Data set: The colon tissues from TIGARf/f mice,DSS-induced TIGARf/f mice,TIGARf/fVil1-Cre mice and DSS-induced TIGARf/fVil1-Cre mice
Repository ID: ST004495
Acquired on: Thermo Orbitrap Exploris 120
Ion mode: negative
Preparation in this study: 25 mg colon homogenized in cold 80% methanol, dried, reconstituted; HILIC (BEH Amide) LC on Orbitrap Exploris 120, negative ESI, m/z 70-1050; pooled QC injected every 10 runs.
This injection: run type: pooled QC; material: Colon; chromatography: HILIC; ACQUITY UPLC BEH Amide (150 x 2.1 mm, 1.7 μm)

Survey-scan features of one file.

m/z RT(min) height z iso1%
527.2106 0.72 6.5e5 1 35
489.2592 0.73 7.2e5 1 30
393.1371 0.74 3.3e5 1 23
489.2774 0.78 1.0e6 1 31
534.2622 0.83 3.3e5 1 31
421.2260 0.84 2.3e6 1 22
661.4390 0.84 1.4e6 1 50
555.2854 0.87 4.9e6 1 32
637.2885 0.87 1.2e6 - -
839.1215 0.87 4.5e5 - -
719.2916 0.87 4.2e5 - -
571.2588 0.87 3.7e5 - -
391.1762 0.87 3.5e5 - -
982.2017 0.87 3.2e5 - -
643.2378 0.87 3.0e5 - -
473.2820 0.88 1.2e8 1 32
465.3039 0.88 7.1e7 1 30
547.3069 0.88 3.6e6 1 34
558.2598 0.88 1.2e6 1 31
550.2814 0.88 8.9e5 - -
641.0903 0.88 7.7e5 1 36
629.3105 0.88 7.1e5 - -
477.3042 0.88 6.4e5 - -
937.5791 0.88 5.3e5 1 73
969.6104 0.88 5.1e5 1 52
851.2030 0.88 4.3e5 - -
563.2805 0.88 3.6e5 - -
915.2149 0.88 3.5e5 - -
457.2500 0.88 2.5e5 - -
683.1012 0.88 2.4e5 - -
463.2882 0.89 1.6e7 1 33
655.4211 0.89 3.3e6 1 38
915.5980 0.89 2.6e6 1 60
787.1898 0.89 7.1e5 - -
662.1406 0.89 5.4e5 - -
677.4027 0.89 4.9e5 1 47
461.2727 0.89 4.5e5 - -
790.1647 0.89 4.3e5 - -
913.5824 0.89 2.9e5 - -
564.3439 0.90 8.9e6 1 37
773.5869 0.90 4.7e6 1 64
395.2436 0.90 8.0e5 1 22
491.3407 0.90 4.1e6 1 40
695.3113 0.90 3.5e6 1 38
407.2949 0.90 1.2e6 - -
475.3095 0.90 6.3e5 - -
440.9463 0.90 2.7e5 - -
585.3285 0.91 3.4e7 1 53
517.2658 0.91 1.0e7 1 43
645.2948 0.91 2.9e6 1 53
515.3527 0.91 2.3e6 - -
621.3050 0.91 1.8e6 1 48
648.3249 0.91 1.5e6 1 52
667.3312 0.91 1.2e6 - -
545.2944 0.91 1.1e6 1 42
577.2328 0.91 9.8e5 1 50
459.2775 0.91 9.2e5 - -
761.4121 0.91 9.0e5 1 36
459.2298 0.91 4.9e5 - -
479.2831 0.92 8.4e6 1 30
425.2572 0.92 2.3e6 1 22
424.2103 0.92 3.7e5 - -
787.3763 0.92 3.6e5 - -
443.2468 0.93 3.3e8 1 36
485.2820 0.93 2.6e7 1 32
887.5010 0.93 2.1e7 1 68
525.2502 0.93 1.5e7 1 36
427.2150 0.93 1.2e7 1 34
479.2236 0.93 1.1e7 1 35
503.2136 0.93 1.0e7 1 44
403.2155 0.93 5.4e6 1 27
545.2607 0.93 1.6e6 1 50
541.2236 0.93 1.5e6 1 49
607.2533 0.93 1.2e6 1 36
465.2287 0.93 1.1e6 1 32
506.2425 0.93 7.7e5 - -
483.2185 0.93 4.9e5 - -
560.1868 0.93 4.3e5 - -
543.1719 0.93 3.9e5 - -
449.2020 0.93 3.6e5 - -
697.3986 0.93 2.8e5 - -
397.2260 0.94 5.5e6 1 20
563.2349 0.94 4.8e6 1 39
635.4789 0.94 1.2e6 - -
501.2346 0.95 2.8e6 1 38
786.5071 0.95 2.5e6 1 45
726.3009 0.95 1.5e6 1 71
435.1509 0.95 1.5e6 - -
669.2782 0.95 5.6e5 - -
519.2447 0.95 5.5e5 - -
583.2422 0.95 4.1e5 - -
495.2778 0.95 3.7e5 - -
648.2951 0.95 2.8e5 - -
762.5071 0.96 1.5e6 1 43
469.2834 0.96 1.1e6 - -
457.2262 0.96 7.8e5 1 28
431.2597 0.96 6.6e5 - -
764.5201 0.96 6.0e5 1 49
611.0954 0.96 5.2e5 - -
475.2609 0.96 4.6e5 - -
